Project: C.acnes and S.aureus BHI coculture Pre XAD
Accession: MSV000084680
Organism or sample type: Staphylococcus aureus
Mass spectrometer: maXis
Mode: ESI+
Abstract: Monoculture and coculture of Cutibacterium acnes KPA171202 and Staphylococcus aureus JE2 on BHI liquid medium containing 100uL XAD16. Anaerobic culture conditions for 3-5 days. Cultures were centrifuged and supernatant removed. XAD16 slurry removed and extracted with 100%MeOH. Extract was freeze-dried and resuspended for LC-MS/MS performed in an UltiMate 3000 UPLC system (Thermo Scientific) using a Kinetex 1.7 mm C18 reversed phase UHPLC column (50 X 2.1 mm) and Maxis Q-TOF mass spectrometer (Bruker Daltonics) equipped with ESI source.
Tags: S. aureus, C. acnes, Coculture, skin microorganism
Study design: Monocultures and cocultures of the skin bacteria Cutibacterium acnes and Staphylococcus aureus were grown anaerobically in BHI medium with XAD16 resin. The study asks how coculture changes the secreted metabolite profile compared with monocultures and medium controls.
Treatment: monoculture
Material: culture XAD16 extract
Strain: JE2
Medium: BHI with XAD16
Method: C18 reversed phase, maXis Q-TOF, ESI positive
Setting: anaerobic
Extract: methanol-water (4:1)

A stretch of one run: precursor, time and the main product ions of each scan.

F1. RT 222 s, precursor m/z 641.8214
217.1184, 33; 269.1068, 18; 314.1708, 100; 315.1733, 16; 363.1781, 11; 380.1720, 13; 397.1651, 15; 485.2393, 10; 573.3134, 8; 641.8206, 15

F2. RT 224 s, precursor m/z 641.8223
217.1183, 36; 269.1067, 17; 314.1708, 100; 315.1736, 17; 363.1781, 9; 380.1706, 12; 397.1647, 15; 485.2403, 8; 573.3135, 8; 641.8233, 11

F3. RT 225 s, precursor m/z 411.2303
116.0719, 6; 136.0759, 6; 171.1491, 7; 185.1644, 12; 203.1027, 17; 213.1232, 100; 214.1264, 11; 227.1135, 17; 244.1397, 7; 357.2251, 5

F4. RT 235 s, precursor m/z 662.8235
110.0717, 17; 116.0708, 15; 203.1024, 57; 231.0976, 36; 245.0776, 16; 253.1292, 20; 314.1702, 15; 346.1247, 23; 605.2911, 22; 662.8215, 100

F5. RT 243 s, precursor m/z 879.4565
155.0814, 9; 187.1076, 9; 357.1766, 16; 454.2283, 100; 455.2333, 21; 511.2514, 48; 512.2532, 11; 523.2872, 11; 721.3885, 12; 879.4565, 61

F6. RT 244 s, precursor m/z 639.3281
183.1495, 17; 217.1198, 18; 314.1712, 43; 353.2175, 20; 411.7287, 26; 496.7615, 100; 497.2621, 54; 555.2890, 25; 612.3096, 57; 613.3112, 20

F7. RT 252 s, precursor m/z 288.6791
110.0716, 79; 116.0712, 33; 138.0665, 5; 178.1342, 40; 183.1492, 4; 206.1286, 8; 223.1551, 100; 224.1577, 14; 251.1501, 58; 252.1527, 8

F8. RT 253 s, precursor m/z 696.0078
226.1187, 20; 269.1070, 19; 323.1711, 26; 331.1602, 39; 380.1723, 20; 397.1653, 18; 428.2137, 100; 429.2156, 23; 485.2381, 24; 542.2632, 19

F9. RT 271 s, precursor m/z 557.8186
136.0759, 98; 183.1490, 23; 217.1337, 97; 235.1442, 100; 244.1655, 56; 245.1282, 52; 263.1391, 24; 337.2232, 68; 365.2182, 60; 426.7527, 26

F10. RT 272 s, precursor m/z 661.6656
120.0809, 12; 147.0767, 10; 229.1549, 9; 244.1294, 60; 245.1187, 17; 269.1064, 11; 341.1814, 100; 342.1842, 21; 461.2385, 27; 462.2412, 9

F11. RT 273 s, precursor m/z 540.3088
155.1181, 10; 183.1126, 10; 200.1393, 70; 215.1389, 100; 216.1418, 12; 228.1342, 13; 272.1604, 12; 308.1970, 13; 409.2436, 11; 537.3029, 12

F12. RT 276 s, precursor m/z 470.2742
127.0868, 8; 155.0820, 14; 183.1489, 7; 228.1018, 10; 229.1547, 100; 230.1579, 12; 245.1280, 20; 342.2031, 10; 410.2505, 14; 467.2730, 8

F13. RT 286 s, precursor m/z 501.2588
155.0820, 16; 183.1490, 18; 213.0872, 23; 230.1135, 100; 231.1161, 9; 233.1279, 12; 252.1344, 10; 261.1233, 11; 337.2231, 24; 365.2188, 12

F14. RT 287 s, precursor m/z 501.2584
155.0820, 16; 183.1490, 18; 213.0871, 24; 230.1138, 100; 231.1163, 10; 233.1289, 13; 252.1340, 10; 261.1235, 13; 337.2237, 24; 365.2192, 13

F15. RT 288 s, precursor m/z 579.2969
155.0818, 10; 183.1492, 7; 185.1652, 11; 212.1029, 11; 217.1344, 13; 229.1549, 100; 230.1578, 15; 245.1283, 14; 320.1615, 16; 360.1927, 7

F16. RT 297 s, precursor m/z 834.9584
136.0756, 29; 181.0966, 22; 229.1537, 84; 292.1287, 82; 421.1707, 73; 422.1726, 15; 624.8757, 33; 625.3755, 24; 730.3735, 23; 834.9578, 100

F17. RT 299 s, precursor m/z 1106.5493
376.1857, 22; 505.2043, 19; 595.3104, 25; 618.2878, 42; 619.2858, 20; 731.3709, 70; 732.3700, 30; 852.4819, 27; 1102.5668, 21; 1106.5526, 100

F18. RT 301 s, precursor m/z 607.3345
136.0757, 7; 183.1489, 8; 185.1646, 10; 213.0871, 11; 213.1597, 12; 230.1135, 100; 231.1164, 11; 337.2231, 20; 365.2180, 18; 594.3242, 8

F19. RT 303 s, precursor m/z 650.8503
173.1288, 9; 201.1235, 27; 213.0868, 9; 230.1134, 100; 231.1160, 12; 300.1912, 25; 337.2233, 19; 365.2176, 19; 594.3220, 14; 609.3369, 10

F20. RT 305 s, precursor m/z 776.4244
230.1134, 11; 245.1132, 100; 246.1165, 13; 331.1602, 10; 583.3223, 29; 584.3264, 10; 626.3514, 11; 707.4081, 14; 725.4173, 30; 726.4221, 14

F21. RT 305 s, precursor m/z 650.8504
173.1288, 11; 183.1489, 9; 201.1237, 28; 230.1134, 100; 231.1162, 11; 300.1908, 27; 337.2231, 21; 365.2186, 19; 594.3227, 13; 609.3394, 9

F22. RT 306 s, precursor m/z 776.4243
230.1137, 13; 245.1131, 100; 246.1158, 12; 331.1594, 12; 583.3227, 26; 584.3251, 10; 626.3530, 8; 707.4065, 12; 725.4171, 25; 726.4175, 10

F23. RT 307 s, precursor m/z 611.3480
169.1337, 7; 197.1286, 15; 245.1136, 100; 246.1169, 13; 296.1970, 19; 342.1818, 11; 395.2647, 10; 455.2654, 11; 583.3233, 18; 584.3260, 6

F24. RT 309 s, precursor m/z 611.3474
169.1344, 6; 197.1286, 15; 245.1136, 100; 246.1169, 12; 296.1967, 21; 342.1812, 12; 395.2658, 9; 455.2643, 11; 583.3234, 18; 584.3256, 6

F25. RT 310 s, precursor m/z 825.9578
227.1021, 22; 230.1136, 16; 331.1603, 14; 344.1808, 100; 345.1840, 20; 583.3228, 33; 626.3485, 18; 707.4063, 27; 725.4175, 74; 726.4197, 28

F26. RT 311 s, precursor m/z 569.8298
185.1655, 30; 199.1082, 27; 213.1588, 32; 227.1033, 40; 229.1539, 42; 230.1125, 30; 245.1142, 100; 342.1821, 38; 358.1991, 49; 455.2646, 43

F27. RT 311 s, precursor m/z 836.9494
227.1034, 21; 230.1136, 70; 331.1608, 57; 344.1808, 100; 345.1832, 17; 583.3228, 16; 707.4063, 18; 725.4179, 39; 726.4190, 16; 836.9529, 18

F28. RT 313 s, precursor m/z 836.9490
215.1391, 25; 229.1545, 38; 230.1129, 74; 244.1303, 22; 245.1177, 20; 296.1953, 18; 331.1602, 50; 344.1806, 100; 345.1819, 19; 725.4205, 32

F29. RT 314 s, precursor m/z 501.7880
136.0752, 33; 155.0810, 20; 185.1641, 49; 213.1591, 32; 217.1326, 29; 229.1535, 100; 245.1275, 28; 286.1750, 22; 383.2271, 28; 399.2004, 12

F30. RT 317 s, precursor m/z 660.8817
197.1286, 21; 199.1080, 20; 227.1027, 50; 229.1184, 12; 296.1970, 29; 344.1814, 100; 345.1849, 17; 395.2650, 16; 455.2655, 14; 583.3242, 30

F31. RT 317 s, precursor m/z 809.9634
263.1391, 16; 360.1916, 100; 361.1943, 22; 459.2585, 5; 638.3489, 3

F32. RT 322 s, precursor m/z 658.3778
211.1438, 9; 245.1133, 100; 246.1188, 14; 342.1808, 20; 427.2697, 8; 455.2646, 17; 472.2911, 10; 583.3226, 37; 584.3255, 13; 655.3862, 9

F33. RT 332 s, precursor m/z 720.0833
226.1194, 27; 230.1149, 25; 340.1614, 20; 342.1844, 21; 376.2244, 20; 428.2109, 43; 453.2454, 20; 473.2755, 100; 474.2775, 33; 491.2488, 21

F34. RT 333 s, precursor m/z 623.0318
393.9706, 19; 413.9756, 14; 415.9719, 13; 455.9882, 18; 475.9931, 21; 477.9882, 37; 540.0047, 93; 541.0059, 10; 558.0156, 35; 623.0306, 100

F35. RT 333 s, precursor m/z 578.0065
120.0817, 17; 200.1393, 100; 228.1340, 20; 229.1551, 27; 245.1283, 18; 342.1839, 19; 351.1656, 24; 376.2213, 20; 473.2755, 55; 474.2764, 17

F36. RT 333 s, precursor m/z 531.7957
169.1331, 13; 183.1123, 23; 215.1394, 100; 216.1433, 12; 229.1541, 26; 272.1626, 14; 308.1946, 12; 391.2343, 11; 409.2439, 13; 426.2664, 7

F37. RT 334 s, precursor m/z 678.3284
167.0812, 8; 199.0711, 23; 212.1027, 20; 229.1552, 100; 230.1578, 13; 270.1072, 10; 440.2500, 23; 516.2099, 7; 534.2193, 24; 647.3026, 14

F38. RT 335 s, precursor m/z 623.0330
393.9689, 19; 413.9759, 13; 415.9717, 12; 455.9877, 16; 475.9937, 22; 477.9889, 36; 540.0059, 88; 541.0062, 13; 558.0168, 29; 623.0317, 100

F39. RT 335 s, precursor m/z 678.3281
199.0714, 20; 212.1032, 20; 229.1543, 100; 230.1574, 14; 244.1282, 11; 270.1091, 10; 440.2492, 22; 516.2068, 8; 534.2175, 26; 647.3022, 14

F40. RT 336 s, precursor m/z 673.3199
147.0764, 20; 183.1505, 4; 226.1186, 4; 227.1039, 8; 229.1550, 6; 244.1288, 100; 245.1303, 14; 267.1340, 25; 268.1354, 5; 473.2722, 7

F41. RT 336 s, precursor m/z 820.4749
183.1480, 27; 211.1445, 26; 215.1382, 25; 229.1559, 23; 360.1916, 22; 409.2049, 9; 437.2025, 23; 473.2758, 100; 474.2782, 20; 820.4713, 10

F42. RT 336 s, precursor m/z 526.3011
171.0938, 20; 187.1062, 18; 215.1404, 60; 227.1549, 32; 229.1552, 100; 230.1571, 20; 245.1139, 19; 312.1690, 33; 395.2306, 34; 413.2194, 26

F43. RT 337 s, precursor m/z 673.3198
120.0812, 3; 147.0770, 17; 227.1020, 6; 229.1561, 7; 233.1281, 4; 244.1291, 100; 245.1318, 18; 267.1350, 23; 268.1342, 4; 473.2742, 7

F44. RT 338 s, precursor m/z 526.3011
171.0923, 36; 215.1400, 58; 227.1556, 67; 229.1540, 100; 245.1122, 26; 284.1745, 29; 312.1693, 52; 395.2262, 43; 413.2181, 31; 526.3020, 29

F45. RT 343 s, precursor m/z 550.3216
144.1012, 16; 183.1503, 15; 209.0936, 15; 217.1337, 12; 226.1178, 14; 227.1028, 11; 229.1539, 100; 230.1567, 12; 245.1172, 26; 342.1811, 16

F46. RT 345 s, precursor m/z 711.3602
212.1386, 11; 226.1188, 12; 278.1492, 11; 323.1707, 22; 331.1613, 29; 428.2135, 100; 429.2159, 30; 599.3174, 14; 673.3378, 20; 698.3868, 15

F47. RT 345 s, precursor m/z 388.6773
136.0756, 71; 185.0917, 10; 197.1286, 90; 198.1315, 11; 203.1026, 100; 204.1055, 9; 225.1233, 45; 226.1263, 6; 340.1500, 57; 341.1533, 6

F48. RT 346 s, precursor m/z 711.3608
226.1189, 10; 278.1504, 11; 323.1716, 18; 331.1602, 23; 428.2130, 100; 429.2158, 22; 599.3187, 12; 673.3351, 22; 674.3402, 11; 698.3857, 17

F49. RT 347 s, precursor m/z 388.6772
136.0758, 80; 184.0758, 8; 185.0930, 12; 197.1282, 94; 198.1309, 11; 203.1029, 100; 225.1232, 46; 229.0982, 11; 340.1500, 57; 341.1515, 8

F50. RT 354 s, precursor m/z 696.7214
201.1235, 19; 229.1537, 14; 245.1135, 100; 246.1158, 13; 342.1795, 18; 455.2664, 15; 473.2757, 16; 583.3230, 36; 584.3265, 15; 638.3475, 12

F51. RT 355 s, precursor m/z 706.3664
230.1134, 100; 231.1169, 10; 312.1545, 12; 337.2224, 21; 365.2177, 25; 383.2281, 32; 411.2233, 39; 574.2874, 11; 594.3244, 21; 609.3375, 16

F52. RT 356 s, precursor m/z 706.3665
230.1139, 100; 312.1566, 9; 337.2237, 22; 365.2173, 25; 383.2277, 28; 411.2232, 37; 412.2279, 9; 574.2863, 10; 594.3234, 16; 609.3397, 13

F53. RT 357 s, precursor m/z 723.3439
212.1033, 18; 229.1550, 100; 230.1593, 12; 289.1028, 15; 360.1402, 14; 439.2924, 10; 440.2513, 30; 441.2541, 7; 534.2189, 21; 647.3018, 8

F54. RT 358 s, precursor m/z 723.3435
212.1024, 23; 229.1543, 100; 230.1573, 11; 289.1044, 18; 360.1386, 19; 439.2892, 7; 440.2496, 28; 441.2516, 8; 534.2171, 23; 535.2197, 7

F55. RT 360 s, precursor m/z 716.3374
212.1033, 19; 229.1545, 100; 230.1139, 12; 244.1293, 10; 275.0896, 20; 346.1255, 12; 440.2485, 17; 473.2742, 20; 474.2789, 11; 534.2232, 12

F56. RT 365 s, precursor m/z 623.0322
393.9716, 19; 413.9775, 13; 415.9729, 12; 455.9872, 19; 475.9944, 22; 477.9899, 36; 540.0065, 96; 541.0093, 11; 558.0181, 30; 623.0320, 100

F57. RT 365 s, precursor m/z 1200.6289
229.1555, 10; 383.2281, 100; 384.2314, 20; 399.2012, 9; 411.2225, 17; 574.2861, 20; 627.3502, 70; 628.3513, 25; 790.4125, 16; 791.4139, 6

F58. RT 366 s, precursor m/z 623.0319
393.9702, 23; 413.9749, 14; 415.9725, 14; 455.9866, 17; 475.9940, 21; 477.9884, 39; 540.0054, 97; 541.0099, 14; 558.0153, 35; 623.0324, 100

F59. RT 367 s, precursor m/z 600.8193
183.1479, 34; 211.1452, 47; 217.1335, 35; 229.1557, 100; 245.1348, 44; 247.1177, 48; 275.1154, 40; 360.1901, 47; 383.2292, 97; 411.2252, 29

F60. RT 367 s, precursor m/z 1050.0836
245.1125, 100; 246.1159, 10; 373.1740, 15; 455.2638, 14; 583.3215, 56; 584.3267, 26; 807.4747, 31; 808.4780, 12; 827.4295, 69; 828.4338, 31

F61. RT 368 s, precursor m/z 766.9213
227.1034, 25; 344.1811, 97; 381.2134, 31; 409.2082, 77; 480.2803, 20; 508.2756, 100; 509.2794, 28; 583.3223, 68; 584.3271, 25; 607.3444, 33

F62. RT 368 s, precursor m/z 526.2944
98.0967, 9; 120.0798, 15; 197.1653, 31; 217.1289, 9; 225.1597, 10; 245.1135, 100; 246.1188, 13; 342.1815, 48; 427.2721, 16; 455.2658, 23

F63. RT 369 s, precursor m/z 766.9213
227.1025, 28; 344.1816, 100; 381.2135, 34; 409.2071, 82; 480.2813, 28; 508.2762, 97; 509.2790, 28; 583.3228, 72; 584.3261, 24; 607.3438, 34

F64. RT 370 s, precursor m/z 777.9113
227.0992, 24; 229.1550, 26; 244.1260, 29; 245.1151, 30; 344.1785, 59; 409.2094, 84; 480.2797, 30; 508.2742, 100; 509.2786, 32; 607.3474, 36

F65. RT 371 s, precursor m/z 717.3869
245.1134, 100; 246.1165, 13; 310.1399, 14; 381.2125, 17; 409.2077, 45; 480.2799, 14; 508.2763, 44; 583.3219, 44; 584.3262, 13; 607.3424, 14

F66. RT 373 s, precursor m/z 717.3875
169.1336, 11; 245.1133, 100; 246.1165, 12; 310.1398, 12; 381.2128, 19; 409.2082, 41; 508.2756, 43; 583.3234, 43; 584.3264, 14; 607.3436, 12

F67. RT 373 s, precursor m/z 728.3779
229.1551, 35; 244.1293, 19; 245.1140, 100; 381.2109, 54; 409.2073, 100; 480.2819, 26; 508.2734, 72; 509.2786, 24; 583.3226, 25; 629.3257, 19

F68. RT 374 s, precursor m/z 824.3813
212.1019, 21; 229.1543, 100; 230.1584, 14; 440.2489, 53; 441.2524, 17; 473.1657, 16; 491.1770, 49; 534.2186, 26; 562.2173, 25; 647.3040, 16

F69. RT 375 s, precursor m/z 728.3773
183.1470, 20; 211.1439, 14; 212.1023, 18; 229.1533, 100; 245.1138, 54; 246.1195, 12; 409.2092, 28; 440.2538, 16; 508.2766, 28; 583.3220, 18

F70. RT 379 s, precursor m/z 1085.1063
227.1024, 11; 344.1805, 100; 345.1831, 18; 472.2411, 11; 583.3207, 20; 638.3509, 11; 848.4486, 10; 926.4930, 25; 927.4951, 15; 1032.6093, 11

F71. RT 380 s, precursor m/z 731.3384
162.0781, 11; 212.1075, 15; 229.1537, 100; 230.1565, 18; 245.1149, 20; 344.1808, 20; 376.1364, 15; 440.2474, 32; 534.2191, 19; 583.3209, 16

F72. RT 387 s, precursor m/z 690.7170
133.0854, 13; 177.1135, 15; 227.0672, 20; 229.1536, 48; 245.1134, 100; 246.1151, 16; 342.1802, 14; 406.1923, 19; 583.3261, 23; 584.3250, 10

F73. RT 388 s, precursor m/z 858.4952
229.1521, 12; 230.1130, 9; 244.1314, 8; 342.1798, 7; 473.2742, 100; 474.2813, 25; 547.2711, 7; 551.2487, 12; 638.3494, 10; 848.4558, 7

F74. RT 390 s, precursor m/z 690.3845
133.0851, 20; 177.1131, 16; 212.1039, 13; 227.0648, 18; 229.1540, 100; 230.1611, 15; 245.1124, 62; 440.2458, 16; 534.2128, 18; 583.3222, 15

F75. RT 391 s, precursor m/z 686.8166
133.0853, 31; 183.1528, 21; 212.1044, 33; 229.1549, 100; 230.1113, 15; 230.1586, 18; 244.1321, 12; 326.2115, 12; 440.2489, 26; 453.1670, 15

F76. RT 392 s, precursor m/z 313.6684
116.0713, 15; 178.0607, 15; 205.0736, 3; 206.0552, 37; 207.0589, 6; 217.0699, 5; 273.1350, 100; 274.1353, 18; 301.1337, 16

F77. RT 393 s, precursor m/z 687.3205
133.0874, 66; 147.1052, 19; 177.1127, 39; 202.1162, 18; 229.1533, 100; 230.1150, 22; 230.1558, 28; 245.1199, 25; 440.2499, 39; 534.2197, 21

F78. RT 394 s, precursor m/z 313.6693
116.0718, 9; 178.0608, 8; 188.0468, 5; 205.0719, 8; 206.0558, 34; 207.0556, 4; 217.0710, 3; 273.1341, 100; 274.1381, 25; 301.1300, 19

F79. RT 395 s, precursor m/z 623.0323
273.1345, 19; 393.9696, 23; 413.9765, 15; 415.9719, 15; 455.9882, 18; 475.9925, 20; 477.9887, 37; 540.0058, 100; 558.0159, 30; 623.0319, 97

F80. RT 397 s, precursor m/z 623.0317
331.9550, 11; 393.9710, 18; 413.9773, 14; 415.9728, 13; 455.9876, 18; 475.9943, 22; 477.9883, 37; 540.0062, 98; 558.0161, 33; 623.0327, 100

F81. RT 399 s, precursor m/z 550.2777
133.0860, 29; 155.0818, 27; 177.1125, 16; 183.1481, 25; 213.0860, 17; 230.1137, 100; 252.1356, 19; 337.2221, 46; 359.1591, 31; 365.2163, 27

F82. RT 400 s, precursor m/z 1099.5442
230.1121, 20; 337.2222, 41; 338.2244, 9; 359.1582, 19; 365.2190, 69; 366.2208, 21; 506.2288, 7; 594.3232, 100; 595.3264, 30; 870.4385, 8

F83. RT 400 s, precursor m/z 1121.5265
245.1140, 12; 342.1849, 6; 365.2176, 7; 583.3197, 7; 594.3244, 6; 781.4524, 9; 926.4875, 8; 1104.5117, 6; 1105.4938, 8; 1121.5201, 100

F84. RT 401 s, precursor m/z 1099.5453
230.1151, 29; 337.2221, 58; 344.1853, 13; 359.1580, 17; 365.2188, 96; 366.2195, 11; 440.2530, 14; 594.3203, 100; 595.3254, 31; 596.3358, 11

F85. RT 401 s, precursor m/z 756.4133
133.0860, 88; 176.0378, 48; 177.1130, 100; 229.1181, 42; 229.1558, 34; 247.0750, 50; 264.0998, 39; 344.1818, 86; 375.1340, 48; 490.1603, 58

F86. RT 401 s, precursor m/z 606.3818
133.0860, 100; 177.1114, 100; 180.1085, 17; 221.1376, 19; 229.1527, 33; 230.1142, 17; 235.1565, 23; 244.1297, 23; 447.2653, 13; 597.3422, 13

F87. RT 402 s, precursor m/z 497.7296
116.0710, 100; 133.0873, 26; 136.0770, 40; 185.0550, 30; 233.1291, 53; 244.0937, 36; 248.0864, 33; 359.1195, 61; 391.1625, 22; 478.1870, 25

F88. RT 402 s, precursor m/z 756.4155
133.0862, 73; 176.0379, 100; 177.1138, 44; 201.1233, 59; 219.0800, 46; 247.0740, 61; 264.1000, 38; 344.1808, 59; 375.1311, 35; 490.1613, 76

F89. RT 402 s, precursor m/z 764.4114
133.0867, 66; 177.1125, 100; 221.1360, 51; 229.1181, 31; 229.1540, 48; 244.1283, 42; 247.0733, 53; 283.1780, 32; 375.1398, 39; 490.1608, 56

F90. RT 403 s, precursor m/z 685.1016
133.0860, 100; 147.0990, 17; 177.1116, 62; 178.1163, 18; 191.1280, 21; 221.1380, 33; 229.1537, 31; 244.1270, 19; 341.1851, 17; 622.0278, 23

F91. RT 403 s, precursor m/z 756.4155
176.0379, 100; 201.1227, 43; 219.0794, 38; 229.1191, 29; 244.0935, 35; 247.0746, 75; 264.1015, 41; 344.1816, 52; 375.1319, 41; 490.1592, 86

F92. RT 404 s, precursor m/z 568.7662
133.0860, 18; 177.1125, 18; 186.1236, 100; 201.1223, 42; 214.1180, 25; 284.1242, 65; 312.1553, 29; 369.2131, 23; 397.2064, 37; 496.2782, 18

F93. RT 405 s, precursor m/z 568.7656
133.0855, 20; 169.0949, 13; 186.1235, 100; 187.1256, 13; 201.1235, 35; 214.1185, 20; 284.1236, 66; 312.1562, 35; 369.2131, 16; 397.2073, 38

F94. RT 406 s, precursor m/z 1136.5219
284.1260, 33; 397.2068, 53; 496.2744, 36; 610.3132, 31; 709.3836, 28; 825.4344, 55; 923.4121, 93; 924.4136, 29; 1038.5475, 30; 1136.5266, 100

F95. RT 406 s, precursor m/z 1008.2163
229.1508, 24; 245.1112, 53; 247.0765, 39; 274.0910, 40; 292.1020, 34; 383.2320, 29; 490.1580, 100; 491.1582, 32; 603.2390, 51; 1008.2175, 59

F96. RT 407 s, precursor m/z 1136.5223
284.1255, 32; 397.2096, 41; 610.3207, 40; 709.3837, 36; 825.4359, 69; 826.4298, 34; 923.4119, 90; 924.4093, 41; 1038.5463, 24; 1136.5193, 100

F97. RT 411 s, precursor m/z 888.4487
155.0807, 11; 229.1546, 59; 230.1589, 9; 236.1400, 7; 286.1761, 23; 344.1835, 10; 359.1616, 31; 383.2286, 100; 384.2306, 17; 506.2266, 7

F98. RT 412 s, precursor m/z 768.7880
133.0860, 81; 177.1124, 48; 229.1543, 21; 230.1143, 30; 233.0587, 46; 244.1295, 33; 300.1406, 49; 318.1519, 99; 346.1432, 100; 459.2296, 29

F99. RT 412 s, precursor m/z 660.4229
102.0694, 9; 131.0887, 9; 133.0859, 56; 147.1006, 11; 177.1114, 40; 191.1273, 13; 221.1389, 9; 245.1129, 100; 246.1181, 11; 267.1325, 29

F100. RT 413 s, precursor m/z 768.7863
133.0864, 53; 177.1117, 41; 233.0617, 55; 244.1264, 37; 254.1488, 27; 300.1352, 44; 318.1482, 100; 319.1522, 24; 346.1424, 87; 459.2293, 28

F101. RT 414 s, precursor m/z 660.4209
133.0862, 44; 147.1009, 14; 177.1114, 32; 191.1271, 9; 199.0929, 10; 221.1381, 8; 235.1533, 7; 245.1136, 100; 246.1152, 16; 267.1341, 29

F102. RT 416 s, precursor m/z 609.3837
131.0879, 16; 133.0855, 91; 147.1007, 19; 153.1007, 19; 177.1118, 78; 180.1046, 15; 191.1284, 26; 235.1521, 15; 280.1432, 100; 308.1394, 30

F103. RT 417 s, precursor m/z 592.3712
102.0677, 16; 129.0922, 16; 131.0894, 20; 133.0860, 100; 147.1004, 31; 177.1135, 79; 191.1278, 29; 221.1362, 24; 235.1524, 17; 266.1294, 32

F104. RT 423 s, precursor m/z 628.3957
131.0904, 16; 133.0864, 100; 147.1034, 24; 152.0561, 17; 173.1159, 17; 177.1133, 59; 187.1120, 14; 191.1288, 20; 211.1434, 21; 221.1376, 17

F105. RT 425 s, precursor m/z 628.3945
133.0855, 100; 147.1010, 19; 152.0556, 20; 177.1134, 66; 182.1243, 15; 191.1277, 20; 221.1395, 17; 229.1562, 17; 360.1880, 31; 478.0941, 18

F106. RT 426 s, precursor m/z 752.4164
129.0999, 33; 133.0863, 100; 177.1119, 86; 191.1288, 35; 201.1245, 48; 231.0789, 94; 244.0922, 49; 248.1059, 31; 474.1656, 67; 523.3167, 31

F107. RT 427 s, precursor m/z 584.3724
129.0895, 16; 133.0872, 100; 147.1030, 22; 173.1174, 14; 177.1126, 48; 191.1261, 27; 199.0936, 16; 221.1376, 20; 407.2233, 14; 558.0085, 14

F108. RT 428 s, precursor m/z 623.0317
331.9554, 11; 393.9706, 22; 413.9755, 14; 415.9713, 12; 455.9862, 17; 475.9932, 22; 477.9896, 32; 540.0057, 100; 558.0173, 31; 623.0325, 79

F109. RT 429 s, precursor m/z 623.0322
393.9705, 20; 413.9756, 14; 415.9714, 12; 455.9860, 20; 475.9917, 20; 477.9889, 42; 540.0049, 100; 541.0078, 12; 558.0152, 36; 623.0305, 96

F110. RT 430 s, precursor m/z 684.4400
129.0908, 15; 133.0857, 100; 147.1016, 34; 173.1138, 18; 177.1119, 80; 189.1124, 15; 191.1255, 26; 221.1363, 22; 229.1520, 20; 230.1155, 19

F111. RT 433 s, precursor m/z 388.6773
136.0751, 36; 159.0773, 33; 185.0889, 10; 187.0741, 9; 197.1267, 100; 198.1332, 13; 203.1019, 93; 225.1214, 15; 340.1548, 12; 366.1664, 11

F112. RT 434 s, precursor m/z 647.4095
109.0751, 23; 133.0859, 100; 147.1013, 43; 173.0999, 22; 177.1118, 100; 187.1124, 19; 191.1288, 38; 221.1376, 20; 229.1541, 32; 235.1534, 20

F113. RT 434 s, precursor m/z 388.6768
136.0758, 73; 141.0663, 14; 159.0755, 25; 185.0936, 18; 197.1288, 100; 198.1289, 21; 203.1025, 96; 204.1032, 19; 225.1233, 27; 340.1469, 16

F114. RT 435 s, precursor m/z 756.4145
129.0994, 32; 133.0857, 100; 176.0392, 29; 177.1123, 79; 201.1239, 49; 229.1205, 32; 231.0796, 38; 247.0732, 36; 490.1616, 41; 603.2410, 29

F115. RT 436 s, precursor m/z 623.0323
331.9543, 11; 393.9689, 18; 413.9776, 15; 415.9728, 13; 455.9855, 18; 475.9932, 22; 477.9898, 36; 540.0060, 95; 558.0170, 30; 623.0331, 100

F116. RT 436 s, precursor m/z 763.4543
129.1035, 28; 133.0867, 83; 147.1037, 31; 177.1118, 66; 178.1136, 17; 191.1268, 24; 302.1520, 54; 330.1483, 100; 331.1514, 18; 443.2289, 45

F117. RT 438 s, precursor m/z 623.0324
393.9713, 20; 413.9771, 14; 415.9720, 16; 455.9868, 21; 475.9952, 23; 477.9901, 42; 540.0072, 100; 541.0097, 13; 558.0176, 33; 623.0327, 95

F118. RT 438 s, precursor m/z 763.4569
129.0981, 16; 133.0862, 54; 147.1025, 15; 177.1121, 39; 245.1124, 17; 302.1527, 58; 330.1490, 100; 332.1492, 16; 443.2331, 45; 695.4800, 16
